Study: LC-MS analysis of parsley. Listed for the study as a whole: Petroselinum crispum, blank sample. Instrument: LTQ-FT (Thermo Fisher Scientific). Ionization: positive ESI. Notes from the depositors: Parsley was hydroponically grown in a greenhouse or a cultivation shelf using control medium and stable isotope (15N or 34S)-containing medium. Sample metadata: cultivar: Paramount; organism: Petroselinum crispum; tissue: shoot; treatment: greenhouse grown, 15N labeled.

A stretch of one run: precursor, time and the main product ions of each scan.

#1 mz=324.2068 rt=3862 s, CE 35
212.1404 -> 3; 268.1239 -> 100

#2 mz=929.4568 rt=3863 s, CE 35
644.9584 -> 3; 645.5732 -> 3; 677.3052 -> 10; 749.3734 -> 8; 767.2850 -> 100; 791.3574 -> 2; 809.3795 -> 2; 875.5061 -> 5; 893.4169 -> 6; 911.3015 -> 4

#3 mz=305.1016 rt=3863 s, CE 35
203.0125 -> 100

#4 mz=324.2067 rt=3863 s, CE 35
212.1588 -> 3; 268.1368 -> 100

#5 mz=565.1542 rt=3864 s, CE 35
271.0363 -> 100; 309.2675 -> 2; 403.0547 -> 5; 433.0463 -> 49; 546.9434 -> 6

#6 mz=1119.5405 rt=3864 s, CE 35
674.4401 -> 5; 706.2496 -> 4; 778.4124 -> 8; 795.3259 -> 21; 796.3799 -> 69; 837.8682 -> 4; 838.6093 -> 4; 904.6490 -> 9; 922.3274 -> 13; 940.4429 -> 4; 957.7527 -> 56; 958.4022 -> 100; 1066.5867 -> 4; 1084.6150 -> 7

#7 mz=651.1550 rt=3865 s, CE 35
271.0531 -> 100; 272.1433 -> 88; 404.1380 -> 2; 433.0038 -> 4; 434.1448 -> 6; 475.0981 -> 3; 476.3013 -> 5; 519.2913 -> 36; 520.2289 -> 72; 566.2029 -> 10; 633.9643 -> 4

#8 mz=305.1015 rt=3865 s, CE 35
202.9832 -> 100

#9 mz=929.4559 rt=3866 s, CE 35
645.3588 -> 6; 677.4797 -> 10; 731.4505 -> 2; 749.4300 -> 11; 767.3232 -> 100; 791.3909 -> 3; 809.4557 -> 3; 875.5731 -> 6; 892.9128 -> 2; 893.5432 -> 4; 911.2967 -> 3

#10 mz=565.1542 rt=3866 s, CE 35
271.0999 -> 100; 403.1989 -> 2; 433.1179 -> 44; 547.2330 -> 4

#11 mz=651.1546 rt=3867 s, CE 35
271.0643 -> 100; 272.0676 -> 91; 314.1772 -> 2; 403.9093 -> 4; 433.0674 -> 4; 434.1417 -> 6; 476.2227 -> 5; 502.2130 -> 3; 519.0495 -> 24; 520.1414 -> 91; 565.1237 -> 2; 566.1307 -> 10

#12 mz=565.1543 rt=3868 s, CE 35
271.0882 -> 100; 403.2116 -> 3; 433.1133 -> 48; 547.1854 -> 5
